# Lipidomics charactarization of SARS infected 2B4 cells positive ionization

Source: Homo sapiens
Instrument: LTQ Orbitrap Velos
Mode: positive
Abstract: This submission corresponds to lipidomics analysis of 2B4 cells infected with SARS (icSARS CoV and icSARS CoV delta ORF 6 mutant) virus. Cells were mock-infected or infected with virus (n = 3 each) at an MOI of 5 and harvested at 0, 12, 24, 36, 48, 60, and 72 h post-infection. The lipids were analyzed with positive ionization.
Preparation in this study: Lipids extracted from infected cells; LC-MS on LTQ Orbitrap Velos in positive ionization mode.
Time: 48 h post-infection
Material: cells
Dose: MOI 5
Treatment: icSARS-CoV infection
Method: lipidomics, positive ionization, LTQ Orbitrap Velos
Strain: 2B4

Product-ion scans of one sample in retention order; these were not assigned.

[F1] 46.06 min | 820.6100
mz,intensity
184.0369,100
185.0000,13
550.3956,3
551.3916,8
552.3997,3
554.3805,3
679.6200,28

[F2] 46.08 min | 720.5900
mz,intensity
184.0169,100
184.9966,14
186.0015,5
280.2462,5
479.3478,2
578.5433,2
579.5521,15

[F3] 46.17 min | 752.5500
mz,intensity
363.2783,30
364.2497,26
365.2528,9
389.3105,12
390.2616,100
392.2741,13
393.2765,13
394.2704,8
611.5638,79
734.5891,25

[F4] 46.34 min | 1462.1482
mz,intensity
718.6094,97
732.6438,14
744.6384,100
758.6326,14
901.7791,8
927.6888,9
1403.2449,5

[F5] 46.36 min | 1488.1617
mz,intensity
718.6735,8
744.6460,100
745.3616,4
758.6554,14
770.6705,10
927.7174,7
1429.2828,3

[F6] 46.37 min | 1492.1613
mz,intensity
718.6144,87
732.6182,28
744.6362,32
746.6497,14
747.7198,11
748.6522,31
760.6633,16
774.6492,100
788.6837,15
1433.2394,11

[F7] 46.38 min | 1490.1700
mz,intensity
719.6412,8
744.6678,76
745.6797,100
746.6508,91
758.6752,12
759.6849,13
760.6663,14
770.6977,8
771.6638,9
1431.2587,9

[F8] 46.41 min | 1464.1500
mz,intensity
718.6122,78
719.6163,94
720.6398,59
732.6382,17
733.6959,13
744.6331,67
745.6552,90
746.6218,100
760.6761,19
1405.1775,14

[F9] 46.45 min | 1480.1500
mz,intensity
718.6418,49
719.6572,88
720.6481,60
734.6628,25
745.6677,19
746.6997,25
760.6750,58
761.6571,100
762.6686,59
775.6847,17

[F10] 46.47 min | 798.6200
mz,intensity
183.9998,100
184.9896,22
186.0136,6
614.6229,3
657.5964,5
738.5721,12
739.5253,14

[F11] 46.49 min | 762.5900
mz,intensity
184.0725,100
185.0761,24
186.0768,10

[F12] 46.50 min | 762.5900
mz,intensity
184.0268,100
185.0235,29
186.0269,11
378.2689,5
577.5841,3

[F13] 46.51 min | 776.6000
mz,intensity
184.0322,100
185.0000,29
186.0180,10
385.3008,6
387.3053,10
390.2672,28
392.2991,17
418.3738,3
591.6699,4
758.5914,8

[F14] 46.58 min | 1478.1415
mz,intensity
718.6547,92
732.6730,14
734.6217,21
744.6564,23
746.6790,5
760.6434,100
774.6674,15
901.7695,5
943.7074,8
1419.2423,7

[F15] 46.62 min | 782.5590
mz,intensity
184.0046,33
599.5387,8
627.5508,100
628.2033,5
641.5925,7
723.5179,46

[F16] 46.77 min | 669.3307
mz,intensity
277.2626,8
295.2585,86
339.9751,25
557.4386,4
613.4537,38
650.7618,3
652.2253,100
652.8779,3

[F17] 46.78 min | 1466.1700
mz,intensity
718.6353,56
719.6478,50
720.6227,49
721.6801,13
745.6546,13
746.6644,81
747.6804,100
748.6599,79
760.6661,17
761.6993,18

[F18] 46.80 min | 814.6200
mz,intensity
184.0282,100
185.0387,22
186.0397,6
629.5891,15
755.5818,4

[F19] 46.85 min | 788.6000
mz,intensity
184.0074,100
185.0257,22
186.0058,7
603.5827,27
729.6080,3

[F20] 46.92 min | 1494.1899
mz,intensity
720.6211,18
734.6348,15
746.6765,76
747.6595,100
748.6658,80
760.6476,27
761.6549,18
762.7333,17
774.6435,20
775.6719,18

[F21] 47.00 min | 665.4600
mz,intensity
439.1967,4
440.2044,18
441.2065,16
495.2622,17
496.2665,72
497.2695,100
552.3289,23
553.3326,51
608.3894,3
609.3940,8

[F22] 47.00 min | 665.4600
mz,intensity
552.4075,6
553.3820,14
608.4992,22
609.4293,100
610.1865,5

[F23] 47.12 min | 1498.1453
mz,intensity
723.7047,43
747.7386,67
748.5919,89
749.6998,84
750.7014,100
751.6703,29
762.6779,30
763.6831,28
777.7132,36
780.7329,28

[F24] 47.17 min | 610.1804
mz,intensity
149.0442,33
221.0834,41
239.0939,23
281.0500,22
285.0084,100
299.0604,39
344.9750,16
355.0683,53
400.9832,19
497.2700,14

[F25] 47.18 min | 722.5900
mz,intensity
184.0725,100
185.0761,27
186.0768,12

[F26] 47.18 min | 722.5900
mz,intensity
184.0297,100
185.0189,32
186.0327,13
364.2387,6
607.3922,2
663.4886,27

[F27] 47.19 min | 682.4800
mz,intensity
264.3248,71
502.5164,100
504.5921,20
520.6453,27
536.4720,20
558.6107,23
626.6123,8
664.7356,18
665.7023,25
673.4630,8

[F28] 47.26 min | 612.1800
mz,intensity
149.0442,32
221.0832,40
239.0937,21
285.0083,52
286.0085,21
287.0054,37
299.0602,23
355.0681,62
356.0686,46
357.0656,100

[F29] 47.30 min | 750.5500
mz,intensity
95.0847,3
129.0544,3
131.0853,3
184.0725,100
185.0763,39
186.0768,31
187.0801,7
361.2739,4
364.2593,5
387.2871,19

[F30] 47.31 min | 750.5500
mz,intensity
184.0157,68
185.0194,27
186.0498,24
359.2723,14
361.2541,16
364.2689,100
387.3040,43
390.3030,61
392.3085,52
732.5742,32

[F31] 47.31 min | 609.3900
mz,intensity
328.0792,4
383.1389,9
384.1427,24
385.1450,19
439.2001,12
440.2049,56
441.2076,68
495.2635,6
496.2672,49
497.2701,100

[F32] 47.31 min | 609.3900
mz,intensity
221.0495,2
281.0467,2
355.0946,49
371.1160,3
496.3201,4
497.3219,9
552.4142,24
553.3656,100
554.0331,5

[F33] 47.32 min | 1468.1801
mz,intensity
720.6619,55
721.6507,88
722.6364,50
734.6466,11
735.6311,13
746.6506,52
747.6631,100
748.6520,64
761.6816,15
1409.2209,12

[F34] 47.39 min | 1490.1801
mz,intensity
718.6152,7
720.6697,7
744.6406,60
746.6566,100
758.6484,9
760.6688,11
770.7468,7
772.6710,14
927.6982,7
1431.1635,5

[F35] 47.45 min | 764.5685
mz,intensity
184.0431,28
185.0320,10
378.2854,100
387.2892,39
392.2883,23
404.3374,11
406.3865,9
623.5143,40
663.5674,11
746.6922,18

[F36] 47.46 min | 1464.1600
mz,intensity
718.6436,52
720.6217,40
732.6146,11
734.7502,5
744.6235,27
746.6605,100
758.6941,5
760.6556,12
901.7408,7
1405.2111,6

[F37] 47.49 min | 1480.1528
mz,intensity
720.6561,100
734.6440,33
746.6542,42
747.6881,8
748.6484,9
760.6230,70
761.6752,7
774.7285,12
943.7297,11
1421.1611,8

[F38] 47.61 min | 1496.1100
mz,intensity
720.7126,17
721.7388,24
746.7500,29
747.6879,75
748.7540,100
749.6906,90
750.7166,23
761.7722,21
762.8231,17
763.6804,16

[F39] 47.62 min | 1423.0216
mz,intensity
703.7879,37
705.8204,24
718.5941,42
719.7407,16
720.7527,100
734.7923,22
746.7292,12
901.8188,18
902.6682,13
903.6710,33

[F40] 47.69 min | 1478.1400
mz,intensity
718.6429,52
720.6375,30
732.7311,50
734.6861,13
744.7494,10
746.6544,100
758.6591,21
760.6516,70
772.7218,11
1419.1982,15

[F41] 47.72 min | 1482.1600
mz,intensity
720.6253,73
721.6351,100
722.6282,61
735.6841,38
736.7217,23
747.6796,34
748.6785,24
760.6324,51
761.6184,90
762.6708,52

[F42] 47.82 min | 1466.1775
mz,intensity
720.6440,86
721.5630,3
734.6437,13
746.6495,100
747.6107,6
748.5796,2
760.6443,16
903.6666,8
929.8014,6
1407.1680,7

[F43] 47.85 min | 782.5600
mz,intensity
184.0341,69
599.5377,19
627.5831,64
640.8549,2
641.6114,49
723.5453,100
724.5682,2

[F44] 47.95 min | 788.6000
mz,intensity
184.0196,100
185.0420,18
186.0242,6
603.5710,21

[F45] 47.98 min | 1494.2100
mz,intensity
720.6617,12
721.6285,10
746.6901,59
747.6580,100
748.6450,60
760.6534,13
761.6655,18
762.6944,9
773.7024,10
774.6687,13

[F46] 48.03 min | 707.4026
mz,intensity
184.0360,100
185.0142,13
266.2881,2
321.9962,20
333.3523,17
351.3373,68
352.0570,2
566.5716,4
690.3403,47

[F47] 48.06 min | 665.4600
mz,intensity
439.2006,5
440.2050,18
441.2071,17
495.2627,15
496.2668,71
497.2695,100
552.3289,15
553.3320,37
609.3959,6

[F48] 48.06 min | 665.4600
mz,intensity
552.3786,6
553.3762,14
608.4816,22
609.4125,100
610.0929,4

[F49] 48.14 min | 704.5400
mz,intensity
184.0725,100
185.0762,8
266.2830,7
267.2864,7
339.2878,32
340.2912,53
341.2939,34
364.2588,6
365.2621,9
366.2652,6

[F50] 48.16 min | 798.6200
mz,intensity
184.0220,100
185.0039,19
186.0087,3
657.5955,5
675.5865,3
755.5443,28

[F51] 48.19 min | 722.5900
mz,intensity
184.0726,100
185.0762,26
186.0771,10

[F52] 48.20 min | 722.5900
mz,intensity
184.0234,100
185.0169,31
186.0167,11
364.2717,4
663.4956,12

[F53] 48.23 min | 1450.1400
mz,intensity
690.6936,21
704.6395,36
706.6130,17
718.6632,42
720.7404,17
732.7186,45
744.6910,22
746.7471,100
747.7871,41
930.8258,35

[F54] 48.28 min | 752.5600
mz,intensity
266.2733,3
361.2783,27
363.2932,3
364.2807,97
365.3058,3
389.3189,45
390.2985,10
392.3146,100
611.5948,16
734.6073,32

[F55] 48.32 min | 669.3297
mz,intensity
277.3339,7
295.2560,74
339.9767,27
557.4658,9
612.4771,2
613.4724,92
650.6667,5
652.2418,100

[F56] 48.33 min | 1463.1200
mz,intensity
716.5964,18
718.5200,100
719.7023,85
744.6812,78
745.7626,77
746.6880,28
747.7130,33
759.8094,20
760.6070,21
943.9047,26

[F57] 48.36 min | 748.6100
mz,intensity
184.0543,100
185.0436,25
186.0384,11
364.2740,7
385.2830,2

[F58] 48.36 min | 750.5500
mz,intensity
184.0280,26
359.2514,12
361.2558,17
364.2599,100
387.3019,45
390.2666,60
392.3004,40
609.5658,17
707.5308,31
732.5660,33

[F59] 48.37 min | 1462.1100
mz,intensity
716.6413,20
718.5551,92
720.6915,23
732.8162,17
742.6967,14
744.6388,100
746.6862,37
758.7416,21
770.7313,10
901.7672,9

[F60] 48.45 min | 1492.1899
mz,intensity
720.6669,10
732.6686,4
745.7872,3
746.6600,100
747.6666,5
748.7650,3
760.6729,19
772.6675,13
929.7118,8
1433.3091,5

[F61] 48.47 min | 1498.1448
mz,intensity
732.6093,40
738.8463,49
749.7384,100
762.7950,57
763.6910,35
766.6248,42
776.6689,83
778.8179,45
796.6732,51
884.5981,40

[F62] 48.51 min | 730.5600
mz,intensity
95.0852,4
184.0726,100
292.2992,4
293.3015,5
339.2879,36
340.2913,60
341.2939,34
390.2754,6
391.2781,9
392.2814,7

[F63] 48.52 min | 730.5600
mz,intensity
184.0292,12
339.2818,13
340.2891,22
341.2944,13
390.2949,61
391.2926,100
392.2682,64
392.9526,3
589.6064,22
712.6263,26

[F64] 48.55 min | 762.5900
mz,intensity
184.0343,100
185.0057,27
186.0276,10
378.2917,2

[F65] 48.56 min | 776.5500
mz,intensity
184.0288,6
294.3063,2
385.2855,39
390.3077,3
392.2889,100
392.9019,4
635.5914,4
758.5988,15

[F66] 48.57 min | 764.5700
mz,intensity
184.0226,72
185.0087,25
186.0110,19
359.2457,9
378.2667,100
387.2819,40
404.2562,6
406.2956,43
623.5578,51
746.5627,25

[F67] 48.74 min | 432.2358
mz,intensity
200.1878,5
210.9880,7
291.1667,5
318.9369,11
320.9118,37
321.9521,7
322.9762,27
414.3882,37
415.2994,100
423.3852,8

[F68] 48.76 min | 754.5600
mz,intensity
361.2653,15
362.2605,27
363.2643,17
365.2687,3
392.2993,64
393.2867,100
394.2620,55
613.5929,21
735.6176,3
736.5929,32

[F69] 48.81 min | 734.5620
mz,intensity
184.0261,100
185.0201,2
294.2692,16
593.6685,4

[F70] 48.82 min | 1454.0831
mz,intensity
720.0353,9
720.7504,67
721.7175,15
732.6699,11
733.7360,21
734.6379,100
747.6905,23
748.6514,18
749.7836,9
917.6312,11

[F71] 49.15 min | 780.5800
mz,intensity
387.3029,23
388.3080,43
389.3043,27
392.3191,72
393.3045,100
394.2780,49
419.3202,5
639.6221,22
761.6390,10
762.6292,32

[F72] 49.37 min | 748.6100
mz,intensity
184.0234,100
185.0208,24
186.0077,9
364.2656,17
385.2556,6
730.5571,4

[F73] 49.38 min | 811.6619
mz,intensity
184.0343,94
185.0187,3
627.5985,16
628.5886,13
751.5883,100
752.5852,77
793.7170,17

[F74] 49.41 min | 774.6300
mz,intensity
184.0253,100
185.0249,17
186.0182,4
414.2829,4
633.5688,9
651.5916,4
731.5594,54

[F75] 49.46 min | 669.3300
mz,intensity
277.2559,9
295.2672,80
339.9995,24
529.3575,3
545.5421,2
557.4315,4
613.4894,40
650.8156,11
652.2076,100

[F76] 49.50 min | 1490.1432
mz,intensity
718.6350,29
720.6375,15
732.6570,15
744.6895,70
746.6476,100
758.6608,23
760.7445,13
770.7415,8
772.7738,58
1431.2135,10

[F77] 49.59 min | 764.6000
mz,intensity
184.0292,100
185.0247,28
186.0044,12
378.2808,5
387.2665,2
623.5485,8

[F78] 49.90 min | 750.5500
mz,intensity
184.0162,11
359.2391,11
361.2556,15
364.2528,100
387.2913,46
390.2656,64
392.2606,39
609.5552,14
707.5251,31
732.5741,31

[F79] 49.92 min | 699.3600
mz,intensity
305.3005,11
306.3087,4
307.3042,6
323.3041,62
324.3336,28
325.3129,36
339.9945,11
341.0195,6
342.0104,14
682.2812,100

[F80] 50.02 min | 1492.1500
mz,intensity
704.7108,10
720.7448,12
732.6301,44
734.7431,11
746.6969,100
747.7221,10
760.6713,70
772.7026,20
788.6895,19
972.8411,10

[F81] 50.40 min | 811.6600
mz,intensity
184.0334,100
185.0202,4
627.5936,7
628.5735,7
656.6557,3
751.5889,43
752.5848,38
793.7160,17

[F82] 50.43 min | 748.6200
mz,intensity
184.0076,100
184.9908,23
186.0016,8
364.2236,14
385.2767,5
605.5914,5
606.6047,8
607.5800,55
730.5178,3

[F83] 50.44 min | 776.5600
mz,intensity
184.0163,35
185.0044,4
385.2805,37
387.2794,4
390.2762,12
392.2797,100
591.5931,6
635.5997,8
733.5671,6
758.5884,16

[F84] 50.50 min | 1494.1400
mz,intensity
706.5608,25
732.6338,27
734.6547,95
747.6206,25
748.6735,25
760.6300,100
761.6290,26
762.6322,32
774.7178,23
788.6859,41

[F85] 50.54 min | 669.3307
mz,intensity
277.2541,16
295.2625,97
339.9258,40
529.3820,18
557.4398,10
612.4977,15
613.4717,98
650.6097,7
651.6304,72
652.3384,100

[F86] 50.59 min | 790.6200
mz,intensity
184.0364,100
185.0123,25
186.0353,7
406.3094,7
605.6289,12
649.5893,3

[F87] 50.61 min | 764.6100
mz,intensity
184.0726,100
185.0762,24
186.0770,11

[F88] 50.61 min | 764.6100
mz,intensity
184.0241,100
185.0229,28
186.0347,11
378.2656,3
584.6830,2
623.5397,6

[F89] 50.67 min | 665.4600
mz,intensity
440.2041,11
441.2070,10
495.2642,5
496.2663,32
497.2692,42
551.3263,5
552.3289,48
553.3322,100
608.3910,3
609.3937,17

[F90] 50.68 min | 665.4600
mz,intensity
552.3704,5
553.3604,12
608.4650,26
609.4169,100
610.1996,4

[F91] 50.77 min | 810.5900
mz,intensity
184.0492,100
185.0119,4
625.5803,6
627.5948,16
655.6398,10
669.6487,6
750.6038,12
751.6009,95

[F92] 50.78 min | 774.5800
mz,intensity
184.0472,100
185.0178,11
186.0214,3
385.3002,4
390.3202,10
605.6067,4
631.6799,3
632.6899,6
633.6432,41
731.5815,10

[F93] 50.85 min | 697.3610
mz,intensity
305.2770,17
322.6905,5
323.3198,100
339.9943,25
679.7359,6
680.3693,82

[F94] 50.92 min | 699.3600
mz,intensity
305.3607,12
306.3494,5
307.3498,4
323.3376,71
324.3886,16
340.0499,9
341.1475,7
342.0675,19
682.3004,100

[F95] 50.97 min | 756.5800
mz,intensity
184.0087,10
363.2720,17
364.2878,38
365.2732,29
392.2995,64
393.2910,100
394.2916,56
615.6182,28
697.5295,14
738.6454,35

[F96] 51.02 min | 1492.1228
mz,intensity
605.5679,13
720.7208,11
732.5948,56
734.7478,10
746.5911,100
747.7283,8
760.6412,75
772.7557,12
774.6932,13
1433.2700,10

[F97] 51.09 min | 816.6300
mz,intensity
184.0252,100
185.0306,18
186.0311,5
631.6216,21
757.5782,10
773.6108,3
798.7747,2
799.6688,2

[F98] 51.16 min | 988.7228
mz,intensity
646.8170,8
689.9341,18
716.2303,9
863.6354,9
894.8796,9
899.8534,9
945.6030,9
953.9189,9
970.6929,100
971.8722,34

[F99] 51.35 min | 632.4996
mz,intensity
265.2364,30
293.2434,25
341.3547,15
447.3681,27
503.2942,100
559.2463,46
577.4692,29
613.7007,22
614.8052,61
615.5698,42

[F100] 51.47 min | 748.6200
mz,intensity
184.0347,80
185.0074,17
186.0135,6
364.2589,36
385.2793,14
605.6222,8
606.6086,13
607.5919,100
608.3817,5
730.5513,8

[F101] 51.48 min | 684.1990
mz,intensity
149.0441,38
167.0547,13
221.0833,32
225.0420,34
239.0937,19
285.0082,37
299.0601,17
341.0160,49
355.0680,25
359.0267,100

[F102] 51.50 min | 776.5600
mz,intensity
184.0378,29
185.0183,3
385.2933,35
387.2912,5
390.3048,12
392.3200,100
591.6143,8
635.6221,8
733.5817,12
758.6289,17

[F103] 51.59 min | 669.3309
mz,intensity
277.2794,10
295.2829,96
340.0224,32
557.3723,4
595.4929,6
612.5109,7
613.5172,51
650.6857,20
651.6621,50
652.3585,100

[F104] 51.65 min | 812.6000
mz,intensity
184.0214,90
185.0114,8
605.5862,2
627.5821,100
628.6025,5
725.5810,3
751.6125,2
752.5800,26
753.5791,10
794.6887,4

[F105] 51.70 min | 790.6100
mz,intensity
184.0480,100
185.0538,21
186.0486,6
605.5951,18
610.6664,2
649.5865,9
731.6531,2
747.5735,2

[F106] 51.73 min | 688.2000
mz,intensity
343.0277,16
356.0925,8
357.0700,22
358.0876,10
359.0765,10
429.1056,17
430.1291,25
431.1013,100
432.0949,58
433.1096,92

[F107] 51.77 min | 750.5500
mz,intensity
184.0338,15
359.2680,11
361.2909,15
364.2639,100
365.2657,6
387.2985,47
390.2836,62
392.3000,38
609.5794,17
732.5859,33

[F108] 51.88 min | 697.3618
mz,intensity
305.2886,17
323.3209,100
340.0300,24
641.5883,9
680.2675,79
681.0005,2

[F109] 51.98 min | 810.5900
mz,intensity
184.0131,100
184.9195,5
625.5754,11
627.5714,15
648.6812,3
655.6177,11
669.6270,19
750.5673,17
751.5490,79
752.5231,2

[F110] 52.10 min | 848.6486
mz,intensity
184.0086,100
185.0386,3
526.3474,4
580.4382,3
663.6771,9
707.6564,72
747.5667,2
788.6622,16
789.6079,7
831.7296,2

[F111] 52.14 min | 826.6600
mz,intensity
184.0290,100
185.0050,20
186.0415,5
627.5931,23
685.6850,3
766.6159,4
767.5939,5

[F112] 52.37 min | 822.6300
mz,intensity
183.9960,100
184.9658,3
526.3365,2
554.3823,4
637.6060,2
681.6184,59
762.5841,4
763.5907,17

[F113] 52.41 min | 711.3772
mz,intensity
319.3082,19
337.3229,100
339.9792,20
564.5704,3
655.5295,13
694.2659,67

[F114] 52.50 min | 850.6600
mz,intensity
184.0418,100
185.0081,12
577.5418,2
651.6821,3
709.6569,12

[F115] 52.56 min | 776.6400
mz,intensity
184.0334,100
185.0170,23
186.0160,8
385.2838,10
390.2919,3
392.2998,27
733.5857,5
758.6006,5

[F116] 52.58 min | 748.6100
mz,intensity
184.0193,100
184.9899,16
186.0143,5
364.2326,19
385.2646,7
606.6008,2
607.6016,18
730.5343,4

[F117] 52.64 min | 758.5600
mz,intensity
184.0506,100
390.2870,10
391.2809,13
392.2939,7
418.3317,4
419.3181,6
420.3118,4
596.6367,13
617.6301,6
740.6564,5

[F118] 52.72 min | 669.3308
mz,intensity
277.2682,12
283.2475,9
295.2559,89
311.2478,16
339.9746,28
612.5322,12
613.4800,49
650.6988,70
651.6526,52
652.3430,100
